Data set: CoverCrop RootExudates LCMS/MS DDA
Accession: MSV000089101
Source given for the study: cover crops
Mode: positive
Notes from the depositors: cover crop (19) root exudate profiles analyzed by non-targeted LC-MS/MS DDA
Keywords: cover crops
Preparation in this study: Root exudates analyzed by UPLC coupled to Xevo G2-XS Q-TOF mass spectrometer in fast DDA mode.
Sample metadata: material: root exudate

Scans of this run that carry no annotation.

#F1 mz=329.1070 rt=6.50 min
(91.0553, 23),(109.0726, 23),(118.0813, 24),(119.0891, 68),(121.0683, 29),(123.0813, 37),(127.1005, 24),(129.0765, 32),(135.1051, 47),(135.1144, 24),(149.0729, 29),(159.1132, 37),(161.0941, 36),(162.0974, 40),(170.1148, 23),(175.1427, 25),(187.1077, 30),(189.1360, 49),(207.1148, 24),(212.1404, 31),(215.1514, 39),(223.1549, 26),(247.1387, 42),(248.1647, 26),(254.1571, 24),(265.1082, 45),(284.2010, 33),(289.1928, 100)

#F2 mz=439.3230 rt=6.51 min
(100.1101, 17),(112.1130, 100),(121.1055, 24),(123.0795, 19),(133.1014, 23),(147.1165, 23),(156.0620, 20),(161.1321, 21),(175.0832, 23),(185.1307, 19),(215.1766, 24),(217.1628, 20),(228.1470, 17),(232.1768, 17),(237.1461, 22),(258.1355, 17),(293.1699, 21),(329.2256, 17),(330.2159, 21),(351.2509, 21),(358.2186, 19),(421.2221, 17),(421.2639, 33),(421.3079, 23),(421.3502, 47),(422.2555, 18),(422.2841, 21),(422.3177, 18)

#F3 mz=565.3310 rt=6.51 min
(100.1141, 27),(112.1096, 62),(112.1210, 26),(126.1318, 29),(212.1302, 81),(238.1171, 28),(241.1683, 30),(271.1207, 26),(347.2373, 24),(421.2337, 36),(449.2831, 25),(459.2536, 28),(469.3705, 23),(477.2805, 34),(477.3178, 22),(478.2616, 25),(481.3922, 26),(486.2982, 26),(512.7233, 34),(515.5743, 48),(536.3317, 29),(547.2263, 30),(547.2758, 31),(547.3148, 35),(547.3864, 50),(548.2816, 30),(548.3587, 100),(548.4091, 26)

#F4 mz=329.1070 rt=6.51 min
(107.0835, 15),(123.0811, 20),(128.1111, 18),(138.0933, 18),(145.1031, 17),(159.0846, 30),(161.1332, 14),(174.1259, 15),(175.0228, 15),(183.1121, 18),(186.0581, 19),(204.0550, 31),(213.1606, 19),(230.1409, 15),(239.1391, 28),(246.1038, 15),(247.1073, 14),(247.1422, 18),(247.1593, 16),(247.1684, 16),(247.1822, 25),(247.1938, 16),(248.1983, 39),(288.2158, 32),(289.1365, 34),(289.1494, 18),(289.1875, 100),(325.2233, 20)

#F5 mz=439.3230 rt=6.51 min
(107.0860, 37),(112.1101, 89),(121.0683, 37),(133.1013, 36),(137.0700, 50),(171.1196, 43),(173.1354, 45),(193.0842, 37),(229.0552, 43),(262.1873, 33),(278.6938, 40),(329.2713, 37),(351.2557, 51),(357.2156, 42),(358.2025, 52),(364.2695, 33),(377.2714, 40),(379.1963, 41),(380.1999, 33),(421.2442, 100),(421.3224, 62),(421.3511, 66),(422.2142, 41),(422.2325, 41),(422.2543, 63),(422.3323, 74),(423.2766, 41),(439.3167, 97)

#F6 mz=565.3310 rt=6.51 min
(105.0682, 17),(111.0779, 18),(112.1066, 26),(112.1150, 27),(147.1198, 23),(148.1182, 18),(207.0982, 23),(212.1380, 26),(237.1649, 22),(247.1744, 18),(323.2237, 20),(337.2555, 25),(350.2148, 25),(353.7008, 21),(358.1767, 20),(422.2544, 25),(448.2778, 27),(507.4022, 19),(520.6872, 18),(530.3247, 27),(547.2936, 31),(547.3230, 31),(547.3616, 57),(548.2558, 37),(548.3065, 29),(548.3659, 100),(548.3967, 29),(549.3280, 20)

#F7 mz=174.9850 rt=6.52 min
(51.0213, 2),(51.0245, 3),(77.0390, 100),(91.0531, 12),(93.0696, 6),(103.0555, 2),(104.0641, 4),(105.0689, 11),(107.0871, 3),(115.0516, 3),(115.0576, 5),(116.0642, 9),(117.0703, 8),(119.0860, 25),(120.0896, 2),(128.0610, 3),(129.0698, 5),(131.0907, 7),(133.1036, 7),(141.0661, 3),(141.0727, 5),(142.0759, 9),(145.0647, 5),(145.0997, 9),(146.0703, 3),(148.1157, 4),(157.0093, 4),(159.0878, 3)

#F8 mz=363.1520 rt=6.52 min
(85.0894, 5),(107.0829, 9),(114.0925, 6),(117.0718, 5),(133.1070, 4),(159.1174, 5),(176.1080, 5),(178.0950, 4),(179.0717, 9),(191.1165, 4),(193.0844, 11),(221.1726, 4),(221.1809, 6),(223.1195, 6),(223.1331, 6),(235.0986, 9),(247.1311, 5),(275.1667, 5),(281.1615, 9),(281.1768, 6),(303.1573, 100),(304.1664, 11),(305.1669, 13),(306.1728, 5),(345.1651, 10),(345.1982, 6),(345.2270, 4),(346.1984, 5)

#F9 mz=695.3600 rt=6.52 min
(112.1115, 3),(146.0624, 27),(147.0690, 3),(219.1099, 4),(222.1854, 7),(222.1954, 2),(240.2016, 4),(247.1083, 100),(248.1081, 10),(248.1227, 4),(250.1812, 3),(263.1049, 2),(268.1956, 9),(283.1285, 8),(309.1216, 3),(410.1767, 6),(413.2421, 2),(428.1829, 64),(429.1829, 16),(514.2944, 3),(627.3734, 4),(631.3710, 4),(674.9509, 3),(677.3513, 3),(677.3820, 6),(678.3796, 2),(678.4211, 3)

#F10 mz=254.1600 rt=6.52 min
(109.0997, 6),(112.0765, 4),(143.0838, 8),(144.0853, 5),(155.0833, 6),(171.1001, 4),(172.1156, 6),(179.0828, 4),(182.0989, 4),(184.1104, 5),(185.1182, 5),(196.1144, 11),(197.1230, 6),(198.1233, 7),(208.1334, 4),(210.1281, 45),(210.1402, 9),(211.1359, 40),(211.1528, 9),(212.1346, 5),(212.1474, 6),(223.1478, 4),(224.1445, 60),(225.1521, 100),(226.1573, 4),(238.1613, 18),(239.1652, 33),(252.1732, 8)

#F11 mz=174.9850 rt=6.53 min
(51.0264, 4),(77.0380, 100),(78.0428, 11),(79.0572, 9),(91.0532, 10),(103.0533, 3),(105.0730, 19),(115.0516, 4),(117.0696, 10),(118.0785, 5),(119.0867, 17),(121.0639, 3),(128.0693, 3),(129.0758, 4),(131.0887, 11),(132.0655, 3),(133.0996, 5),(141.0685, 3),(142.0742, 6),(142.0857, 5),(145.0597, 5),(145.0691, 11),(145.1042, 3),(157.0039, 5),(157.1007, 4),(159.0919, 6),(160.1201, 3),(161.1048, 4)

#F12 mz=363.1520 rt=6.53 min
(95.0897, 11),(114.0926, 6),(121.1028, 5),(123.0820, 7),(149.0960, 6),(151.0826, 7),(155.0956, 5),(193.0816, 9),(207.0978, 6),(223.0941, 5),(223.1176, 10),(223.1273, 8),(233.1206, 7),(235.0932, 6),(249.1476, 5),(265.1124, 8),(275.1622, 7),(275.1764, 10),(281.1589, 15),(281.1708, 10),(303.1588, 100),(304.1589, 13),(305.1711, 18),(306.1777, 5),(321.2010, 7),(345.1646, 8),(345.1834, 6),(346.2017, 7)

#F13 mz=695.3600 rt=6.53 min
(133.1029, 3),(146.0613, 23),(182.0840, 6),(219.1142, 6),(222.1873, 4),(240.2009, 5),(244.1634, 2),(247.1086, 100),(248.1151, 12),(250.1835, 2),(265.1212, 3),(268.1868, 13),(283.1287, 10),(309.1106, 5),(369.2513, 4),(395.2303, 4),(400.1872, 3),(400.2036, 3),(410.1638, 3),(413.2453, 2),(428.1826, 65),(428.2025, 10),(429.1801, 12),(442.3091, 2),(514.2952, 3),(569.3218, 2),(677.3716, 4),(678.3499, 4)

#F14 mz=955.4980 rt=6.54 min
(435.3253, 13),(436.3281, 3),(453.3363, 100),(454.3399, 25),(471.3469, 49),(472.3502, 13),(611.3580, 13),(612.3607, 5),(629.3665, 10),(630.3704, 4),(647.3809, 4),(809.4324, 4),(810.4346, 2)

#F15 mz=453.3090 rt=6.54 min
(107.0869, 9),(112.1124, 18),(119.0842, 15),(135.0815, 8),(135.1151, 10),(139.1115, 9),(147.1144, 10),(149.0231, 13),(149.1357, 9),(175.1511, 15),(187.1505, 27),(189.1628, 8),(201.1649, 8),(203.1427, 9),(207.0665, 15),(219.1745, 17),(229.0476, 26),(229.1580, 9),(229.1685, 8),(243.1735, 8),(247.1687, 21),(283.2109, 16),(301.2141, 7),(417.3116, 15),(423.3265, 34),(424.3290, 10),(435.3247, 100),(436.3350, 44)

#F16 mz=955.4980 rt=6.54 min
(435.3271, 11),(436.3288, 4),(453.3362, 100),(454.3411, 27),(471.3459, 47),(472.3517, 13),(611.3585, 16),(612.3594, 4),(617.4097, 2),(629.3716, 16),(630.3715, 4),(647.3815, 5),(809.4360, 5)

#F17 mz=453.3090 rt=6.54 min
(95.0872, 11),(107.0859, 8),(109.1008, 13),(112.1136, 44),(119.0845, 14),(133.1055, 9),(139.1123, 10),(147.1180, 14),(149.0223, 16),(149.1349, 11),(159.1167, 10),(161.1385, 9),(173.1391, 12),(175.1497, 31),(205.1568, 8),(207.0661, 18),(219.1750, 8),(229.0480, 27),(233.1556, 15),(247.1657, 15),(247.1776, 14),(283.2087, 12),(333.0907, 9),(417.3108, 7),(423.3272, 45),(435.3274, 100),(436.3205, 14),(436.3379, 69)

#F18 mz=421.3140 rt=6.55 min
(95.0602, 3),(112.1093, 3),(112.1167, 2),(149.0219, 13),(149.0319, 2),(151.1246, 3),(189.0561, 8),(207.0660, 8),(247.1046, 4),(277.0679, 7),(277.1386, 2),(303.2364, 4),(303.2493, 7),(321.2536, 100),(322.2580, 13),(322.2751, 2),(339.2658, 17),(340.2632, 3),(361.1987, 4),(363.1852, 4),(363.2090, 2),(363.2216, 2),(403.2095, 5)

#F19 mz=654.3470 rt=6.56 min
(184.0742, 100),(185.0797, 3),(654.3414, 15)

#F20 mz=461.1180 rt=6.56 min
(123.0824, 5),(149.0259, 5),(189.0572, 6),(207.0658, 22),(207.0815, 3),(229.1081, 4),(246.2024, 2),(265.1065, 100),(266.1092, 7),(266.1213, 6),(287.1469, 9),(288.2179, 2),(331.2111, 3),(345.1860, 7),(367.2476, 2),(373.2052, 2),(373.2405, 3),(379.2238, 2),(389.2421, 3),(389.2615, 3),(401.1922, 2),(403.1770, 2),(403.2411, 2),(425.2633, 2),(443.2268, 3),(443.3155, 3),(444.3009, 5),(444.3218, 2)

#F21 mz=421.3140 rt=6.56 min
(112.1134, 8),(123.0803, 2),(149.0206, 6),(149.0310, 5),(189.0568, 3),(207.0645, 7),(247.0952, 4),(277.0729, 8),(293.2256, 2),(303.2406, 7),(303.2548, 7),(304.2455, 3),(321.2534, 100),(322.2558, 16),(322.2711, 4),(333.2088, 4),(335.1284, 2),(339.2658, 19),(340.2695, 3),(359.2200, 3),(361.1961, 2),(363.2151, 3),(403.2031, 2),(403.2200, 3)

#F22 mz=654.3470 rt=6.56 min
(112.1139, 2),(184.0733, 100),(370.6966, 2)

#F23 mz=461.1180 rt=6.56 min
(112.1158, 6),(121.1008, 4),(149.0245, 17),(171.1108, 3),(207.0663, 36),(208.0718, 4),(229.0520, 4),(229.1124, 5),(241.1599, 3),(265.1064, 100),(266.1142, 15),(287.1475, 13),(335.6921, 3),(345.1895, 13),(373.2380, 3),(379.2437, 3),(389.2520, 12),(401.1986, 4),(402.3024, 5),(403.0989, 4),(403.2218, 7),(403.2410, 3),(443.2404, 5),(443.2957, 3),(443.3227, 3),(443.3412, 3),(444.2698, 3),(444.3135, 6)

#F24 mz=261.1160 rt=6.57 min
(83.0887, 3),(86.0609, 10),(105.0717, 4),(107.0477, 5),(107.0543, 11),(121.1004, 2),(131.0862, 3),(131.0920, 6),(135.0820, 100),(140.1439, 12),(145.0928, 3),(145.1050, 8),(147.0648, 3),(163.0795, 4),(180.1017, 13),(203.1493, 2),(216.1371, 2),(232.1144, 5),(246.1279, 5)

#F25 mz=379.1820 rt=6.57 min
(105.0754, 9),(111.0040, 16),(112.1142, 14),(125.1018, 10),(185.1373, 8),(193.0861, 8),(207.0982, 13),(209.1158, 10),(235.1321, 15),(235.1484, 9),(273.1849, 37),(274.1887, 9),(291.1950, 100),(292.1990, 11),(298.1850, 11),(299.1982, 14),(303.1899, 10),(315.2009, 10),(317.2083, 18),(317.2240, 8),(319.1877, 14),(320.2001, 8),(321.1643, 13),(321.2066, 10),(333.2040, 19),(343.1874, 12),(361.2063, 45),(362.2022, 12)

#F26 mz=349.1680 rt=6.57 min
(105.0748, 9),(109.0630, 15),(115.0587, 8),(119.0832, 8),(123.0839, 10),(137.0945, 10),(177.0860, 14),(202.1349, 8),(211.0897, 8),(221.1138, 30),(221.1205, 18),(222.1160, 14),(222.1327, 9),(223.1307, 19),(249.1479, 9),(261.1532, 11),(261.1909, 9),(273.1439, 11),(277.1445, 9),(285.2005, 14),(287.2035, 12),(289.1381, 9),(291.1573, 46),(309.1309, 9),(331.1930, 100),(332.1849, 12),(332.1977, 11),(349.1715, 63)

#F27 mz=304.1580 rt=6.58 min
(100.0784, 4),(105.0665, 4),(105.0722, 4),(106.0637, 9),(107.0501, 12),(121.1035, 5),(128.0712, 7),(131.0843, 5),(133.1054, 4),(135.0819, 100),(136.0870, 8),(137.0522, 4),(143.0917, 4),(149.0937, 5),(152.1130, 4),(159.0836, 36),(159.1199, 4),(160.0908, 4),(161.0983, 3),(176.1157, 5),(177.0913, 4),(177.1249, 4),(177.1320, 5),(220.1379, 4),(221.1095, 9),(222.1091, 8),(222.1532, 7),(258.1475, 4)

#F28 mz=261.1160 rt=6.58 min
(86.0610, 14),(91.0587, 3),(107.0507, 12),(107.0880, 3),(117.0744, 3),(121.0919, 2),(121.1048, 4),(132.0808, 2),(133.0652, 3),(133.1024, 5),(135.0814, 100),(138.1045, 3),(140.1435, 23),(140.1540, 8),(147.1172, 4),(149.1002, 3),(157.1025, 3),(159.1145, 2),(162.0879, 3),(162.0948, 3),(172.1097, 2),(174.0978, 5),(180.0983, 9),(187.1580, 3),(190.1583, 4),(204.1727, 5),(219.1073, 3),(247.1389, 7)

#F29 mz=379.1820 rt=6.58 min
(109.1013, 8),(111.0037, 13),(112.1126, 11),(123.0848, 7),(159.0825, 7),(193.0921, 13),(207.1053, 9),(219.1028, 6),(228.1122, 6),(235.1241, 7),(251.1269, 11),(251.1715, 11),(273.1857, 17),(274.1884, 7),(279.1777, 6),(291.1948, 100),(292.2044, 11),(293.1530, 7),(299.1987, 10),(303.2001, 7),(307.1942, 10),(315.1924, 10),(317.2079, 19),(319.1886, 11),(321.1631, 7),(333.2125, 15),(361.2007, 22),(362.2061, 11)

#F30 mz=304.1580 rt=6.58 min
(95.0852, 9),(99.0857, 10),(105.0711, 11),(107.0510, 12),(119.0841, 9),(123.1151, 8),(131.0898, 9),(135.0800, 100),(136.0855, 10),(145.0685, 8),(145.1033, 12),(147.0833, 8),(155.0293, 13),(159.0827, 47),(161.0988, 29),(165.0957, 8),(167.0638, 7),(171.1190, 11),(177.0900, 8),(177.1039, 7),(187.0804, 7),(197.0741, 25),(206.1131, 8),(222.1070, 9),(222.1206, 10),(222.1511, 28),(223.1129, 8),(231.1635, 9)
